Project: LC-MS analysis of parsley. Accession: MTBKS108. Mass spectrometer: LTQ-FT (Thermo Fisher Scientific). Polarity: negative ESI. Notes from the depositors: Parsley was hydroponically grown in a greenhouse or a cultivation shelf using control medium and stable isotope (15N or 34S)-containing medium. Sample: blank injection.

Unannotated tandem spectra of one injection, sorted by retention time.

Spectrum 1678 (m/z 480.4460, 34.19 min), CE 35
mz[205.1685]=19
mz[256.8910]=42
mz[266.0971]=28
mz[320.2769]=55
mz[375.1276]=28
mz[379.0930]=39
mz[394.7788]=53
mz[422.0875]=57
mz[433.8819]=58
mz[434.9319]=20
mz[457.5416]=63
mz[460.1876]=100
mz[462.0342]=55
mz[463.1635]=69
mz[470.8127]=17

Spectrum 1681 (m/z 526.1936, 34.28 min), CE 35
mz[372.0201]=11
mz[478.9907]=42
mz[480.0819]=35
mz[480.9999]=15
mz[481.7862]=9
mz[489.1381]=12
mz[493.8323]=100
mz[496.1420]=31
mz[503.5020]=26

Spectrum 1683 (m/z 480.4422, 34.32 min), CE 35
mz[238.0133]=11
mz[301.2064]=21
mz[351.0739]=15
mz[383.9978]=22
mz[421.7993]=12
mz[433.7633]=26
mz[435.8675]=11
mz[436.9384]=30
mz[448.1750]=37
mz[457.3601]=8
mz[459.8833]=7
mz[461.8919]=100
mz[462.9527]=22

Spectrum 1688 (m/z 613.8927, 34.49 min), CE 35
mz[260.1953]=15
mz[524.1410]=39
mz[525.0673]=23
mz[529.7390]=51
mz[567.3903]=81
mz[577.7825]=33
mz[581.3232]=38
mz[593.2760]=57
mz[595.9166]=100
mz[598.8763]=51

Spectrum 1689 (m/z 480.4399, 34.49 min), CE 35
mz[291.9109]=16
mz[407.9103]=10
mz[411.7752]=55
mz[433.9602]=47
mz[442.0376]=13
mz[452.6786]=36
mz[458.7070]=25
mz[461.8409]=100
mz[462.8430]=16

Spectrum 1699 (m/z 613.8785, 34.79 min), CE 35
mz[506.9614]=100
mz[523.7639]=25
mz[540.0001]=41
mz[545.5745]=37
mz[546.1976]=46
mz[567.8836]=34
mz[569.8776]=68
mz[595.6166]=34
mz[604.3721]=54
mz[607.1322]=95

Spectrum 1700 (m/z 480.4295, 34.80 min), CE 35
mz[389.7246]=8
mz[392.3058]=19
mz[418.8961]=18
mz[433.9932]=100
mz[435.1226]=15
mz[436.0902]=45
mz[457.2532]=72
mz[461.3391]=40
mz[462.0630]=38
mz[462.9737]=18
mz[465.0822]=25

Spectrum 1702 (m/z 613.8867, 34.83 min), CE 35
mz[452.1206]=25
mz[535.4269]=18
mz[538.0270]=18
mz[543.9919]=45
mz[545.9502]=47
mz[547.9656]=29
mz[550.2894]=25
mz[551.2094]=20
mz[590.8777]=100

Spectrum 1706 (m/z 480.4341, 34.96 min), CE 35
mz[220.2737]=25
mz[391.0775]=18
mz[392.3672]=20
mz[405.9314]=34
mz[416.0615]=49
mz[434.0186]=45
mz[434.7863]=100
mz[436.0235]=88
mz[436.7956]=17
mz[443.3721]=37
mz[462.7076]=13

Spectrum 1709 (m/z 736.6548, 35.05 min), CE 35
mz[686.1739]=100
mz[694.3564]=36
mz[700.4082]=53
mz[705.0706]=31
mz[714.7174]=19
mz[718.0544]=68

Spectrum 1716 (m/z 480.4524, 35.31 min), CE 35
mz[308.1929]=6
mz[377.8560]=10
mz[395.0609]=10
mz[433.9566]=17
mz[435.4193]=8
mz[437.2917]=26
mz[457.4333]=5
mz[459.9032]=9
mz[461.9633]=100

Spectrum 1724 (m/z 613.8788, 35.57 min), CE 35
mz[509.0366]=12
mz[521.6887]=11
mz[524.0541]=16
mz[529.9658]=47
mz[539.7678]=49
mz[549.9714]=42
mz[567.1298]=18
mz[575.1787]=21
mz[583.7849]=35
mz[591.0046]=100
mz[593.7656]=34
mz[596.0467]=81

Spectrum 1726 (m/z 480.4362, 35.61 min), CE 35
mz[290.0940]=30
mz[294.3029]=29
mz[389.6618]=40
mz[391.1122]=67
mz[406.3107]=22
mz[412.1064]=20
mz[417.7354]=36
mz[418.7744]=16
mz[426.8233]=42
mz[433.9513]=77
mz[434.9722]=59
mz[435.8159]=9
mz[437.0604]=13
mz[444.4402]=27
mz[445.1157]=12
mz[450.3628]=72
mz[459.5378]=22
mz[460.3472]=25
mz[461.4537]=54
mz[462.2385]=100
mz[463.5382]=22
mz[471.5521]=28

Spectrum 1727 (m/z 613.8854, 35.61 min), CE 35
mz[529.0093]=29
mz[553.8666]=67
mz[567.5975]=100
mz[568.2114]=97
mz[569.9869]=81
mz[590.0841]=54
mz[596.5211]=94
mz[605.0302]=51

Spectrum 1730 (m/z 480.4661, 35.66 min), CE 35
mz[334.8139]=8
mz[383.8788]=7
mz[399.9187]=13
mz[408.2884]=10
mz[411.8164]=6
mz[434.1618]=100
mz[435.7529]=24
mz[437.1219]=12
mz[452.3804]=16
mz[461.8403]=14

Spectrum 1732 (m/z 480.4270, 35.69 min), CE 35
mz[195.0888]=8
mz[206.2074]=8
mz[331.0049]=5
mz[332.3302]=17
mz[344.0132]=12
mz[377.3078]=8
mz[406.9337]=11
mz[411.9215]=8
mz[419.1551]=12
mz[423.2086]=11
mz[434.0087]=42
mz[434.7904]=14
mz[435.7950]=5
mz[445.1660]=9
mz[457.7152]=11
mz[460.2088]=13
mz[461.5430]=100
mz[470.9762]=6

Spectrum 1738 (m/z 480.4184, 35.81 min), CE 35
mz[329.9941]=62
mz[334.8702]=15
mz[407.0008]=16
mz[418.6630]=17
mz[420.8247]=23
mz[423.9619]=17
mz[436.3624]=100
mz[437.0970]=8
mz[462.0190]=37
mz[463.1137]=50
mz[464.9990]=24
mz[470.8365]=25
mz[471.7654]=75

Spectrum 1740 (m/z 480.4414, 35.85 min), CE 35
mz[212.9479]=13
mz[296.9001]=24
mz[307.9813]=36
mz[313.2475]=13
mz[392.1091]=44
mz[392.7482]=23
mz[417.3298]=33
mz[436.9406]=62
mz[442.8910]=40
mz[459.8510]=45
mz[460.8282]=46
mz[461.8832]=100
mz[463.3885]=27
mz[470.7724]=19
mz[478.6564]=26

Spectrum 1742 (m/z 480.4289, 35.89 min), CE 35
mz[330.7624]=20
mz[389.9171]=9
mz[412.1485]=17
mz[421.8907]=20
mz[433.8350]=80
mz[434.7609]=19
mz[436.0172]=16
mz[436.9524]=19
mz[444.2124]=16
mz[451.9006]=11
mz[461.8934]=100
mz[462.9299]=30
mz[469.7259]=25

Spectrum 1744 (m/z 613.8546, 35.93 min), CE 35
mz[389.2328]=14
mz[428.4353]=14
mz[453.3275]=44
mz[478.0029]=35
mz[479.2525]=19
mz[495.1305]=69
mz[506.7935]=30
mz[525.2885]=31
mz[567.7211]=86
mz[583.9666]=13
mz[585.7971]=30
mz[590.6177]=73
mz[591.2777]=67
mz[593.4041]=21
mz[595.3621]=100

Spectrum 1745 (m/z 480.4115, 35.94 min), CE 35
mz[291.0862]=15
mz[348.3073]=70
mz[383.9779]=18
mz[405.7215]=29
mz[406.9532]=63
mz[416.9276]=25
mz[419.7723]=16
mz[423.0350]=21
mz[434.1389]=77
mz[435.8217]=59
mz[443.8401]=24
mz[452.7097]=18
mz[461.4353]=46
mz[462.4231]=100
mz[469.5163]=11
mz[471.0528]=56

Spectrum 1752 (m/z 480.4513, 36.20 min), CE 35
mz[269.0135]=26
mz[392.9113]=20
mz[412.8603]=30
mz[421.3500]=10
mz[428.1172]=55
mz[433.9520]=36
mz[437.3858]=27
mz[442.1105]=29
mz[449.0591]=11
mz[461.8370]=100
mz[462.6781]=22

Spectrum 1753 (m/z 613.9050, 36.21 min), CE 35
mz[468.3629]=16
mz[469.7705]=29
mz[520.8671]=32
mz[555.9979]=17
mz[567.8132]=100
mz[568.9193]=14
mz[570.0786]=27
mz[595.8194]=40
mz[597.0574]=31
mz[604.3428]=26
mz[605.4220]=28

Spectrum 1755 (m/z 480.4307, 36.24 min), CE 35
mz[209.9704]=18
mz[343.9268]=26
mz[349.1864]=16
mz[353.1940]=77
mz[387.8573]=31
mz[424.7593]=49
mz[436.0157]=26
mz[449.2333]=27
mz[453.1408]=61
mz[457.0675]=100
mz[461.5211]=65
mz[462.8096]=19
mz[471.0788]=38

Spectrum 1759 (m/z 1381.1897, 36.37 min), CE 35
mz[1235.6149]=100

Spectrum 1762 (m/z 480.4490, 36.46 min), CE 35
mz[352.1427]=24
mz[391.2371]=17
mz[392.9402]=22
mz[406.8378]=89
mz[412.1547]=42
mz[433.7978]=100
mz[437.1466]=71
mz[444.2726]=33
mz[452.0924]=30
mz[461.8544]=96
mz[462.7921]=17
mz[466.0233]=39
mz[471.4505]=12

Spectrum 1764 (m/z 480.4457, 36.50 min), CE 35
mz[304.3115]=39
mz[390.1499]=20
mz[400.3154]=8
mz[409.1776]=39
mz[412.1479]=14
mz[418.0414]=16
mz[433.7890]=35
mz[435.8725]=12
mz[442.0169]=49
mz[444.1473]=36
mz[451.0282]=39
mz[461.9110]=100
mz[462.7848]=32
mz[470.8653]=17

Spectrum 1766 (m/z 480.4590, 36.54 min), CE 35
mz[344.2132]=23
mz[364.2631]=28
mz[369.8787]=21
mz[376.1342]=12
mz[381.8370]=11
mz[390.0319]=37
mz[391.0714]=14
mz[398.2478]=18
mz[406.8836]=37
mz[411.9605]=61
mz[417.8441]=28
mz[434.8344]=17
mz[444.0483]=18
mz[451.5056]=22
mz[458.8169]=28
mz[461.7780]=100
mz[463.2857]=19
mz[465.8874]=46

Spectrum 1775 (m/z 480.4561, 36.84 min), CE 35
mz[391.7523]=35
mz[398.3926]=11
mz[405.6909]=17
mz[407.9865]=55
mz[418.9242]=8
mz[434.0831]=53
mz[437.0290]=100
mz[457.7855]=77
mz[459.0479]=42
mz[459.7896]=38
mz[461.9997]=68
mz[462.9789]=77
mz[470.9702]=35
mz[474.7392]=30

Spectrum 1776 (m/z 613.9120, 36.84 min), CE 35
mz[483.1848]=39
mz[493.1269]=27
mz[549.7822]=29
mz[555.6457]=54
mz[556.8618]=27
mz[567.9849]=89
mz[590.2762]=100
mz[595.8415]=27
mz[597.9952]=41

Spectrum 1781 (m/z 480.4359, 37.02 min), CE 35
mz[351.0383]=30
mz[386.9775]=13
mz[391.8954]=12
mz[396.0669]=20
mz[400.9268]=9
mz[412.0410]=100
mz[418.8334]=39
mz[420.0673]=16
mz[433.7118]=46
mz[435.9996]=76
mz[462.5279]=56
mz[465.0352]=28
mz[470.8135]=58
mz[473.4076]=79

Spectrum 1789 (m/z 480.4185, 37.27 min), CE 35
mz[153.0452]=25
mz[331.2211]=8
mz[364.1125]=13
mz[395.3040]=19
mz[399.8706]=23
mz[413.2137]=7
mz[418.2969]=18
mz[433.8584]=17
mz[434.7123]=51
mz[435.8706]=17
mz[461.7527]=100
mz[462.9993]=13
mz[471.4236]=29

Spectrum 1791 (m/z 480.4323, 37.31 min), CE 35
mz[279.9205]=21
mz[280.9459]=60
mz[308.1980]=12
mz[344.0471]=21
mz[391.7802]=57
mz[396.2766]=21
mz[405.7032]=22
mz[418.0143]=27
mz[423.8984]=26
mz[432.3022]=19
mz[435.0592]=15
mz[436.0451]=17
mz[436.8188]=22
mz[451.9472]=29
mz[452.9802]=52
mz[462.1446]=100
mz[470.9696]=68
mz[471.7967]=42

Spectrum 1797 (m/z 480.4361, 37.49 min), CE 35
mz[287.3239]=14
mz[361.4059]=22
mz[385.0242]=11
mz[434.0359]=100
mz[436.2294]=99
mz[437.1305]=60
mz[444.2013]=27
mz[449.8339]=14
mz[461.8482]=85
mz[462.9838]=89

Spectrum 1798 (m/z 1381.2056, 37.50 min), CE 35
mz[1297.7124]=100

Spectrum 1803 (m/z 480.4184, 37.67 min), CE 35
mz[201.9511]=20
mz[409.8848]=22
mz[413.0302]=40
mz[420.0699]=33
mz[430.4159]=22
mz[434.2254]=100
mz[435.0565]=27
mz[450.7166]=26
mz[457.9686]=30
mz[462.0603]=24
mz[464.8643]=22
mz[471.7261]=20

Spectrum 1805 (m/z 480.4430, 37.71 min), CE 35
mz[223.8342]=47
mz[281.0907]=18
mz[405.9764]=24
mz[407.0186]=22
mz[411.0436]=26
mz[411.7089]=73
mz[413.0916]=43
mz[433.3785]=18
mz[434.7824]=48
mz[436.1447]=34
mz[436.7792]=51
mz[444.2393]=57
mz[460.9041]=100
mz[461.9050]=46
mz[462.7716]=56
mz[470.9843]=26

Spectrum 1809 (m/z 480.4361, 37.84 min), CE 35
mz[216.1298]=8
mz[282.0864]=12
mz[293.1072]=16
mz[334.8688]=16
mz[344.8727]=37
mz[383.9431]=19
mz[433.8778]=40
mz[434.7855]=10
mz[436.8211]=100
mz[443.7308]=12
mz[457.0325]=49
mz[462.0647]=70

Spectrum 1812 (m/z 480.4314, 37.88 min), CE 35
mz[234.8996]=13
mz[312.0869]=10
mz[367.0240]=19
mz[384.8635]=32
mz[407.8137]=69
mz[434.0515]=39
mz[435.7339]=23
mz[437.3102]=6
mz[444.2741]=9
mz[451.4691]=23
mz[452.6632]=6
mz[453.2976]=100
mz[460.8391]=29
mz[461.8171]=7
mz[471.9132]=28
mz[476.8944]=8
mz[480.4329]=45

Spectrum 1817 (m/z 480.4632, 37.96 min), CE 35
mz[249.1631]=26
mz[307.6716]=26
mz[374.3952]=41
mz[380.1627]=14
mz[391.7794]=16
mz[392.9304]=23
mz[419.0558]=26
mz[426.9294]=38
mz[434.1770]=100
mz[435.0424]=19
mz[435.8915]=16
mz[448.4020]=19
mz[452.9252]=16
mz[461.8128]=37
mz[463.0705]=24
mz[465.1235]=14
mz[467.3235]=52
mz[470.9043]=23

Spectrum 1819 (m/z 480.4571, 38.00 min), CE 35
mz[219.2145]=12
mz[281.2008]=70
mz[286.2028]=16
mz[331.0810]=25
mz[393.0549]=16
mz[401.1347]=31
mz[406.8082]=13
mz[412.0760]=14
mz[416.0512]=39
mz[433.9245]=57
mz[434.7562]=34
mz[435.9674]=16
mz[437.1262]=14
mz[462.1758]=100
mz[463.0667]=79

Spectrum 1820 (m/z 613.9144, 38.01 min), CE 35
mz[279.3460]=6
mz[311.2039]=5
mz[422.8969]=4
mz[477.9144]=7
mz[501.5970]=11
mz[502.8449]=5
mz[507.9231]=10
mz[524.4899]=7
mz[530.4017]=6
mz[567.8050]=8
mz[569.5934]=17
mz[590.7795]=23
mz[595.4349]=100

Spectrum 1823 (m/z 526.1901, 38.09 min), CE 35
mz[308.1037]=10
mz[367.1806]=20
mz[432.9647]=60
mz[439.9272]=15
mz[462.7706]=7
mz[480.2994]=16
mz[482.2520]=47
mz[493.5847]=13
mz[502.6635]=37
mz[507.2786]=46
mz[509.0310]=100
mz[511.6804]=16
mz[517.2026]=19

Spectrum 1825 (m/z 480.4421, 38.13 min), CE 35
mz[220.9413]=31
mz[306.9806]=39
mz[321.2548]=31
mz[366.4070]=100
mz[380.3216]=31
mz[390.9972]=37
mz[411.9872]=65
mz[417.8429]=57
mz[419.0056]=31
mz[433.7116]=69
mz[434.3891]=84
mz[435.4179]=36
mz[436.1001]=66
mz[443.9763]=72
mz[462.0195]=44
mz[462.8932]=85

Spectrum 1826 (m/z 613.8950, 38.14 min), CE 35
mz[282.2921]=9
mz[523.9892]=11
mz[549.9919]=8
mz[569.3636]=13
mz[570.0104]=49
mz[582.8885]=15
mz[590.8250]=11
mz[595.3159]=100
mz[596.2050]=21

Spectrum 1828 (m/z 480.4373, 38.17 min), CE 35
mz[288.8570]=21
mz[377.1114]=28
mz[390.0067]=25
mz[412.0777]=16
mz[422.2663]=30
mz[434.0459]=29
mz[436.0466]=27
mz[436.8912]=88
mz[448.4337]=33
mz[449.5359]=37
mz[458.4676]=46
mz[461.8865]=86
mz[462.8300]=100
mz[465.8843]=47

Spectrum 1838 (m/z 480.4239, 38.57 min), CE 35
mz[280.9520]=25
mz[299.1254]=25
mz[317.2266]=50
mz[327.8919]=27
mz[369.6738]=20
mz[381.9324]=23
mz[383.8549]=25
mz[389.3303]=35
mz[391.0579]=17
mz[393.1724]=18
mz[418.2074]=57
mz[419.0561]=16
mz[433.7535]=100
mz[435.1161]=16
mz[436.1161]=49
mz[439.0874]=39
mz[450.1410]=34
mz[453.0672]=25
mz[461.8267]=78
mz[462.7663]=19
mz[471.1901]=75

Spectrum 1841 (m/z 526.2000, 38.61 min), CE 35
mz[392.8766]=6
mz[414.2888]=5
mz[417.9791]=9
mz[454.9863]=8
mz[479.6863]=100
mz[480.4719]=10
mz[483.0691]=16
mz[489.9448]=6
mz[498.0129]=5
mz[507.9229]=61
mz[508.6140]=13

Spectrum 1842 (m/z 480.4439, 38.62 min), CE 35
mz[218.9468]=31
mz[376.2537]=29
mz[388.1900]=20
mz[394.9682]=49
mz[408.3161]=62
mz[412.7170]=26
mz[416.1139]=19
mz[433.8041]=100
mz[434.7949]=18
mz[435.7436]=46
mz[458.3217]=74
mz[461.8860]=87

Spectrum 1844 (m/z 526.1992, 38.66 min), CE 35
mz[380.0103]=28
mz[424.9189]=8
mz[441.8780]=8
mz[457.6563]=20
mz[479.6994]=14
mz[481.8058]=100
mz[493.0742]=9
mz[504.6111]=39
mz[507.4363]=27
mz[508.3670]=15

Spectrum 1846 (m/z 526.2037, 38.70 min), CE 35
mz[352.1869]=65
mz[380.1932]=43
mz[434.1495]=100
mz[454.0901]=48
mz[457.8940]=61
mz[463.4965]=56
mz[471.0259]=74
mz[480.0992]=39
mz[481.9469]=83
mz[505.8799]=61
mz[507.7747]=43

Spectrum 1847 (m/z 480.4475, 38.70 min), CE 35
mz[336.8557]=34
mz[354.1331]=59
mz[373.8281]=41
mz[389.6947]=93
mz[411.7783]=32
mz[433.8492]=100
mz[435.3376]=37
mz[437.0763]=78
mz[444.0806]=27
mz[454.0303]=29
mz[459.4028]=33
mz[463.3223]=80

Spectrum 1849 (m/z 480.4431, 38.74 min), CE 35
mz[295.1546]=7
mz[307.9998]=35
mz[331.1293]=10
mz[393.0189]=12
mz[412.8955]=16
mz[419.1404]=22
mz[420.3571]=18
mz[433.9743]=42
mz[434.7981]=100
mz[435.7026]=8
mz[437.1121]=9
mz[445.4226]=13
mz[451.9445]=11
mz[455.3038]=32
mz[457.7279]=13
mz[459.9944]=24
mz[462.9655]=42
mz[471.2741]=12

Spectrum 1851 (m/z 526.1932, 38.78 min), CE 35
mz[379.7811]=10
mz[420.3514]=13
mz[430.0696]=10
mz[442.9921]=8
mz[452.0920]=29
mz[464.1947]=18
mz[479.9085]=31
mz[489.9550]=15
mz[496.1536]=7
mz[498.9797]=15
mz[502.8091]=23
mz[508.1346]=100
mz[516.6884]=13

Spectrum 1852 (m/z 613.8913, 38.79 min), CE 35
mz[275.8624]=16
mz[322.3592]=17
mz[530.0580]=25
mz[530.8563]=30
mz[551.4413]=17
mz[552.5882]=46
mz[559.2088]=100
mz[567.7720]=50
mz[584.4521]=30
mz[593.5055]=29
mz[595.8115]=35
mz[604.5538]=38

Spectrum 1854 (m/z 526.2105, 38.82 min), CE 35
mz[317.7272]=21
mz[415.3449]=18
mz[438.3035]=34
mz[441.1155]=21
mz[442.1926]=18
mz[463.9711]=21
mz[482.0037]=100
mz[490.1118]=39
mz[503.3176]=27
mz[507.6626]=17
mz[509.1081]=35

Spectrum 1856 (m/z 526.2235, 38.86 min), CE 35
mz[228.0551]=18
mz[257.2045]=46
mz[407.9274]=36
mz[437.3887]=66
mz[453.2380]=28
mz[457.9341]=17
mz[458.9024]=23
mz[469.5244]=27
mz[479.9036]=73
mz[480.8145]=53
mz[481.8021]=36
mz[489.8329]=100
mz[498.6995]=75
mz[502.7216]=56
mz[506.0226]=25
mz[517.7295]=27

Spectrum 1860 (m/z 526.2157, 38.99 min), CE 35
mz[382.8442]=10
mz[389.9611]=14
mz[430.0535]=23
mz[458.0657]=29
mz[480.1666]=100
mz[481.9669]=24
mz[490.2281]=11
mz[497.4545]=15
mz[498.8286]=18
mz[502.8972]=60
mz[506.2626]=16
mz[507.8538]=27
mz[508.7291]=41
mz[510.9749]=14
mz[516.8454]=18
mz[517.7691]=26

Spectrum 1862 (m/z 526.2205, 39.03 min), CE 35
mz[363.2972]=13
mz[427.8467]=11
mz[436.0164]=29
mz[457.8674]=15
mz[458.8481]=16
mz[465.2288]=18
mz[474.1009]=40
mz[477.4261]=11
mz[480.0363]=62
mz[484.6910]=15
mz[494.8519]=49
mz[498.3035]=20
mz[507.9611]=100
mz[508.8823]=17
mz[510.5915]=33
mz[512.0684]=12
mz[517.0132]=32

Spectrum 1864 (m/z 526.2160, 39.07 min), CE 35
mz[435.7439]=25
mz[458.0701]=33
mz[479.8408]=16
mz[480.7929]=43
mz[483.1686]=57
mz[493.8312]=62
mz[507.7049]=100
mz[508.3785]=97
mz[516.9393]=92
